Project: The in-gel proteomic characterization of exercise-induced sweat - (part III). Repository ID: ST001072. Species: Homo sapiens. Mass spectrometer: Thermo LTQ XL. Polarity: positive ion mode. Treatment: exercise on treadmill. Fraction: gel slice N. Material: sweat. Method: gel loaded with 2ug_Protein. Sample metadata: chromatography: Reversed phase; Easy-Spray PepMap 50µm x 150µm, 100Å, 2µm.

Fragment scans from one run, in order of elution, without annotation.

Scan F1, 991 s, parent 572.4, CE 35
strong (>30%): 175.1 554.6 555.5
medium (5-30%): 494.4 512.5 519.4 520.4 537.5 538.5 562.9

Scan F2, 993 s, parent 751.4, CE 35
strong (>30%): 623.4
medium (5-30%): 733.5
weak (<5%): 605.5

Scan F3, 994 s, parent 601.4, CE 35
strong (>30%): 299.1 370.3 431.3 566.5 583.5
medium (5-30%): 353.1 374.3 398.2 427.3 437.3

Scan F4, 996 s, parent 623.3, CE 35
strong (>30%): 495.3
medium (5-30%): 604.3 605.4
weak (<5%): 510.4 520.4 588.5

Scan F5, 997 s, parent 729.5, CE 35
strong (>30%): 526.5 601.5 711.6
medium (5-30%): 299.2 413.4 431.4 508.4 530.4 565.5 583.4

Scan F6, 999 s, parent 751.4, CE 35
strong (>30%): 623.5
medium (5-30%): 733.5
weak (<5%): 605.5

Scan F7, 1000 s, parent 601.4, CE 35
strong (>30%): 299.1 370.2 431.3 583.5
medium (5-30%): 204.1 353.4 398.4 427.3 437.4 566.5

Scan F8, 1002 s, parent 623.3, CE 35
strong (>30%): 495.3
medium (5-30%): 605.4
weak (<5%): 588.5 604.4

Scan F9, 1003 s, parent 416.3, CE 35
strong (>30%): 129.1 130.1 147.1 225.1 228.1 246.3 303.2 328.1 398.3
medium (5-30%): 327.0

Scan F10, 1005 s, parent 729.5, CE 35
strong (>30%): 526.4 601.4 711.5
medium (5-30%): 413.4 431.3 508.4 530.5 565.4 583.4 712.5

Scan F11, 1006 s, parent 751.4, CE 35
strong (>30%): 623.5
weak (<5%): 605.5 733.6

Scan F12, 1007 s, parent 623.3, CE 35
strong (>30%): 495.3
weak (<5%): 605.4

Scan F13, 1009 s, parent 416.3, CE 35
strong (>30%): 129.1 130.1 147.1 225.2 246.3 303.3 328.0 398.2
medium (5-30%): 228.2 327.0

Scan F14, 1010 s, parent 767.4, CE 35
strong (>30%): 749.4
medium (5-30%): 411.3 451.4 468.3 536.4 621.4 639.4 653.3 731.5 732.5

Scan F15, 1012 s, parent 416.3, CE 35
strong (>30%): 129.1 130.1 147.0 225.1 228.3 246.2 303.2 328.1 398.3
medium (5-30%): 327.1

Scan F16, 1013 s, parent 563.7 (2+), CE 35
strong (>30%): 546.2 554.8 865.6
medium (5-30%): 436.3 475.2 523.1 531.8 545.1 555.4 622.4

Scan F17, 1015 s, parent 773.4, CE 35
strong (>30%): 418.3 474.3 520.4 577.5 605.5 755.6
medium (5-30%): 574.4 645.5 753.5 754.7

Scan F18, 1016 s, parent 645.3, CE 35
strong (>30%): 346.2 392.3 449.3 610.3 627.5
medium (5-30%): 418.3 459.4 477.4 625.5 626.6

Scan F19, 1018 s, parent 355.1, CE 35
strong (>30%): 267.0
medium (5-30%): 285.0 337.2
weak (<5%): 336.4 339.1

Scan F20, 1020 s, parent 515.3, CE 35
strong (>30%): 175.1 242.1 257.1 480.4 481.4 497.5 498.4
medium (5-30%): 225.0 274.2 341.2

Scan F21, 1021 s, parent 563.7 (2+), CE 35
strong (>30%): 546.1 554.2 555.0 865.6
medium (5-30%): 436.3 475.3 523.0 531.8 545.1 750.4

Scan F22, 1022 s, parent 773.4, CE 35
strong (>30%): 474.3 520.4 577.4 605.6 755.6
medium (5-30%): 418.3 435.4 645.4 753.5 754.8

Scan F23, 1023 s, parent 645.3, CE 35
strong (>30%): 346.2 392.3 418.3 449.3 477.3 610.5 625.4 627.4
medium (5-30%): 361.2 609.8

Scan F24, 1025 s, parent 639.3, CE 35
strong (>30%): 511.3 604.4 620.8 621.5
medium (5-30%): 340.2 453.3 493.1 558.3 586.4 603.6

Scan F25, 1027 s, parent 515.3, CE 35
strong (>30%): 175.1 242.2 257.2 480.4 481.4 498.4
medium (5-30%): 225.0 274.2 341.2 497.4

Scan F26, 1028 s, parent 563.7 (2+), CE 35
strong (>30%): 546.5 555.0 865.5
medium (5-30%): 475.3 509.5 532.0 545.1 545.9 554.3 622.4

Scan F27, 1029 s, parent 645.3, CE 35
strong (>30%): 346.2 392.3 449.3 610.3 627.4
medium (5-30%): 361.3 418.4 459.3 477.3 625.5

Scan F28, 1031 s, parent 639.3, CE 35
strong (>30%): 511.4 604.5 621.4
medium (5-30%): 453.4 493.3 510.6 540.4 586.4 603.7 620.5

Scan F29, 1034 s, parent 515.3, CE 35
strong (>30%): 175.1 242.1 257.2 480.4 481.4 497.7 498.5
medium (5-30%): 225.0 274.2 341.2

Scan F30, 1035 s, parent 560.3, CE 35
strong (>30%): 275.2 368.2 386.3 390.3 414.3 499.3 525.4 542.4
medium (5-30%): 301.1 312.1

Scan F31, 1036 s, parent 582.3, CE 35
strong (>30%): 454.2
medium (5-30%): 521.4 564.4
weak (<5%): 297.1 308.2 383.2

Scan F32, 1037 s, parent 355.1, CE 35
strong (>30%): 267.0
medium (5-30%): 284.9 337.1
weak (<5%): 336.4 339.1

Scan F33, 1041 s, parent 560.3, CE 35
strong (>30%): 275.3 368.2 386.2 390.2 414.2 499.3 525.4 542.3
medium (5-30%): 301.1 312.2

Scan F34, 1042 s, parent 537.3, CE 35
strong (>30%): 477.4 519.3
medium (5-30%): 381.3
weak (<5%): 476.6 520.3

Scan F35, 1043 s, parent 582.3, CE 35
strong (>30%): 454.3
medium (5-30%): 521.4 564.4
weak (<5%): 297.2 383.2

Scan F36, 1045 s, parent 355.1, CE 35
strong (>30%): 267.0
medium (5-30%): 284.9 337.1
weak (<5%): 339.1

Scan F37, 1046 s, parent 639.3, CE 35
strong (>30%): 511.4 604.4 621.4
medium (5-30%): 340.2 453.3 493.4 558.3 586.5 603.7 620.6

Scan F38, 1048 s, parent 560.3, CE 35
strong (>30%): 275.2 386.2 390.3 499.4 525.4 542.4
medium (5-30%): 301.1 312.2 368.2 414.2

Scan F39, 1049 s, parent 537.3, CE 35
strong (>30%): 477.3 519.5
medium (5-30%): 381.2 518.9 520.4
weak (<5%): 476.6

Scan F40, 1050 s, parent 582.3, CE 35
strong (>30%): 454.3
medium (5-30%): 521.3 563.8 564.5
weak (<5%): 297.3 308.2 383.3

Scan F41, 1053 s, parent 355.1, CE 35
strong (>30%): 267.0
medium (5-30%): 284.9 337.1
weak (<5%): 339.1

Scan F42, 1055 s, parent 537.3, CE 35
strong (>30%): 477.2 519.4
medium (5-30%): 381.2
weak (<5%): 520.4

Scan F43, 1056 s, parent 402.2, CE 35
strong (>30%): 175.1 384.4 385.3
medium (5-30%): 348.3 366.3 367.2 368.2 383.7 386.2 387.1

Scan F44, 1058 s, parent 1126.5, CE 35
strong (>30%): 1062.6 1109.7
medium (5-30%): 750.5 1045.7 1107.9 1108.8
weak (<5%): 686.4 1045.0 1090.4

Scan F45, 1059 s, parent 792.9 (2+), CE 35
strong (>30%): 574.4 678.5 774.6 775.5 931.6
medium (5-30%): 645.4 746.6 766.6 773.6 1010.5

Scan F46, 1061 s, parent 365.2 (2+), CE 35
strong (>30%): 347.1 356.9 601.4
medium (5-30%): 129.1 248.1 329.1 348.2 356.2 530.4 602.4

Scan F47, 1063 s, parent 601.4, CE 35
strong (>30%): 299.1 370.2 398.2 431.3 566.5 583.4
medium (5-30%): 353.3 374.3 427.3 437.3

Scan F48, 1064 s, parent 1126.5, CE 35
strong (>30%): 1062.6
medium (5-30%): 750.5 1045.5 1107.6 1108.6 1109.6
weak (<5%): 669.5 686.5 1044.5

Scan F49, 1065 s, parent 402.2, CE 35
strong (>30%): 175.2 384.3 385.3
medium (5-30%): 302.2 324.2 366.2 367.2 383.6 386.1 387.0

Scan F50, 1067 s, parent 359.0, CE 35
strong (>30%): 341.0
medium (5-30%): 268.1 269.0 270.1 287.1 327.0 329.4 342.1 349.9 350.5

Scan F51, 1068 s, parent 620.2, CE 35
strong (>30%): 433.2 602.3
medium (5-30%): 415.2 520.3 601.5 610.7
weak (<5%): 502.4 528.3 603.2 611.5

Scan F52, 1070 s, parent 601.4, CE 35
strong (>30%): 299.1 370.2 398.2 431.3 566.5 583.5
medium (5-30%): 204.1 353.1 427.3 437.3

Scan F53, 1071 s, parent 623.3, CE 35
strong (>30%): 495.3
weak (<5%): 605.4

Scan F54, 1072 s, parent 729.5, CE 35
strong (>30%): 526.4 601.4 711.6
medium (5-30%): 413.5 431.4 530.4 565.4 583.4 711.0 712.5

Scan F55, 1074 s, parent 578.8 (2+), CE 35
strong (>30%): 542.3 543.0 1083.6
medium (5-30%): 501.2 509.8 534.1 560.6 570.1 873.6 1084.6

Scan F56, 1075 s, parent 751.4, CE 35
strong (>30%): 623.4
medium (5-30%): 733.5
weak (<5%): 605.5 732.6

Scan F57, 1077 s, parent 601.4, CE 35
strong (>30%): 299.1 370.3 398.2 431.4 566.4 583.4
medium (5-30%): 204.2 353.1 427.3 437.3

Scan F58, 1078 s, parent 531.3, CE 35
strong (>30%): 385.1 513.3
medium (5-30%): 218.2 272.2 296.2 314.0 331.3 357.3 367.3 418.4

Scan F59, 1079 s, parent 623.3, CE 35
strong (>30%): 495.4
weak (<5%): 605.4

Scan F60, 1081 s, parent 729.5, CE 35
strong (>30%): 526.4 601.4 711.6
medium (5-30%): 413.2 431.4 530.4 565.5 583.4 693.5 710.9

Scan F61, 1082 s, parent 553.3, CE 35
strong (>30%): 425.3
medium (5-30%): 493.3 535.4
weak (<5%): 354.3 407.3

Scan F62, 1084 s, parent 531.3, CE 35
strong (>30%): 296.2 331.3 385.3 513.5
medium (5-30%): 218.2 272.1 314.0 357.2 418.4 512.8

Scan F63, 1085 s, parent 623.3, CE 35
strong (>30%): 495.3
weak (<5%): 605.5

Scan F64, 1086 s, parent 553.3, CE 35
strong (>30%): 425.3
medium (5-30%): 493.3 535.5
weak (<5%): 354.2 407.4

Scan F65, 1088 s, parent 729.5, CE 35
strong (>30%): 526.4 601.4 711.6
medium (5-30%): 431.3 530.4 565.4 583.5 693.5 711.0 712.7

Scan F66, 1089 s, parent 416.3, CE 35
strong (>30%): 129.1 130.1 147.2 225.1 228.1 246.3 303.2 328.1 398.3
medium (5-30%): 327.1

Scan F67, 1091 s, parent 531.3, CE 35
strong (>30%): 218.2 296.1 331.3 357.2 385.1 513.5
medium (5-30%): 272.1 314.0 418.4 512.8

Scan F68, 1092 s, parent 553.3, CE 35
strong (>30%): 425.3
medium (5-30%): 493.3 535.5
weak (<5%): 354.3 407.3

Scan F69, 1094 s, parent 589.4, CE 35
strong (>30%): 243.1 258.2 276.1 314.1 389.4 443.4 553.3 570.6 571.5
medium (5-30%): 201.1

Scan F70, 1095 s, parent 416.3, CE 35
strong (>30%): 129.1 130.0 147.1 225.2 228.2 246.2 303.3 327.2 328.1 398.5

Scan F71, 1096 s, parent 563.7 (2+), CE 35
strong (>30%): 546.2 555.0 865.5
medium (5-30%): 475.3 509.6 522.7 532.0 545.1 554.1 866.6

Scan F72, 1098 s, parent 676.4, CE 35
strong (>30%): 258.2 270.1 276.2 288.0 389.3 401.2 502.3 512.4 530.5 658.5

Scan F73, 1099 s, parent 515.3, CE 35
strong (>30%): 175.1 242.1 257.1 480.5 481.4 497.6 498.4
medium (5-30%): 225.0 274.2 341.2

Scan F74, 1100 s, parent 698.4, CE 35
strong (>30%): 570.3
medium (5-30%): 552.4 680.5

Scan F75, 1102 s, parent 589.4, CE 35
strong (>30%): 201.1 243.1 258.2 276.2 314.1 389.3 443.2 571.5
medium (5-30%): 240.2 269.1

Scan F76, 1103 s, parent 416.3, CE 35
strong (>30%): 129.1 130.0 147.1 225.1 228.3 246.1 303.2 328.0 398.3
medium (5-30%): 327.0

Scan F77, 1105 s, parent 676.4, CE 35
strong (>30%): 258.2 270.0 276.2 288.0 389.3 401.2 502.4 512.3 530.3 658.5

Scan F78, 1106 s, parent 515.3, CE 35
strong (>30%): 175.1 242.1 257.2 480.3 481.4 497.5 498.4
medium (5-30%): 225.0 274.3 341.3

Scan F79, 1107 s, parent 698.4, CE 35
strong (>30%): 570.4
medium (5-30%): 552.4 680.4

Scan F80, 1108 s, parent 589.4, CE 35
strong (>30%): 201.1 243.1 258.1 276.2 314.1 389.3 443.4 570.8 571.6
medium (5-30%): 240.1

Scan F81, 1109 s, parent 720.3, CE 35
strong (>30%): 574.4 672.5 690.4 701.9 702.5
medium (5-30%): 423.3 544.3 552.4 556.2 684.5

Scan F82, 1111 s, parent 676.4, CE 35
strong (>30%): 258.2 270.0 276.1 288.0 389.3 401.2 502.4 512.4 530.3 658.5

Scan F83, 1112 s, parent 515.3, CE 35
strong (>30%): 175.1 242.1 257.2 480.4 481.3 497.6 498.5
medium (5-30%): 225.1 274.2 341.2

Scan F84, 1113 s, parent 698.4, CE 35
strong (>30%): 570.4
medium (5-30%): 552.4 680.5

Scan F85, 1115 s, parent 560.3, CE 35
strong (>30%): 275.2 499.3 542.5
medium (5-30%): 368.2 386.2 390.2 414.2 500.3 525.4 541.6

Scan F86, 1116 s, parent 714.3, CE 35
strong (>30%): 666.4 684.4
medium (5-30%): 538.4 556.3 568.3 586.4 609.4 654.5 695.8 696.5

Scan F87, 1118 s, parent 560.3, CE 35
strong (>30%): 275.2 499.3 525.3 542.4
medium (5-30%): 312.2 368.2 386.4 390.3 414.2 500.3

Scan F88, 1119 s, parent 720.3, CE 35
strong (>30%): 574.3 690.4 702.5
medium (5-30%): 423.3 544.3 552.3 556.4 672.4 684.4 701.8

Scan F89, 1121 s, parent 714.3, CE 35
strong (>30%): 666.4 684.4
medium (5-30%): 538.3 556.3 568.3 586.3 609.4 654.4 696.5
weak (<5%): 457.3

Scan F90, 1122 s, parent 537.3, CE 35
strong (>30%): 477.3 519.4
medium (5-30%): 381.2 520.4

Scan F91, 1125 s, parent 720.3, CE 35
strong (>30%): 574.4 690.4 702.3
medium (5-30%): 423.3 544.3 552.4 556.3 672.4 684.5
weak (<5%): 573.8

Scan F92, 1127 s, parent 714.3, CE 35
strong (>30%): 666.4 684.4
medium (5-30%): 538.2 556.3 568.3 586.3 609.4 654.4 695.8 696.5

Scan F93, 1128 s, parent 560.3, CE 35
strong (>30%): 275.2 499.3 500.3 542.4
medium (5-30%): 368.3 386.2 390.3 414.3 525.4 541.3

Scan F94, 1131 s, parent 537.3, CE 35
strong (>30%): 477.3 519.4
medium (5-30%): 381.3 520.4

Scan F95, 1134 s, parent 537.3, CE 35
strong (>30%): 477.3 519.3
medium (5-30%): 381.3 520.4
weak (<5%): 528.1

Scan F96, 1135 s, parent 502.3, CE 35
strong (>30%): 240.2 258.2 276.1
medium (5-30%): 199.2 222.1 227.0 356.2 389.3 467.4 484.4

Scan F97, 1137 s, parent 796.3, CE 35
strong (>30%): 698.4
medium (5-30%): 515.5 682.4 714.4 744.4 760.6 766.3 776.4 777.6 778.5

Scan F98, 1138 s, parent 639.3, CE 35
strong (>30%): 604.5 621.4
medium (5-30%): 340.1 408.5 453.3 493.4 511.3 586.3 603.7 620.6

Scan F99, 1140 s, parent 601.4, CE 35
strong (>30%): 299.1 370.3 398.2 431.3 566.4 583.5
medium (5-30%): 353.3 374.3 427.3 437.3

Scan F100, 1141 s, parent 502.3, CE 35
strong (>30%): 258.2 276.2
medium (5-30%): 199.2 222.1 227.2 240.2 356.3 389.3 483.6 484.5
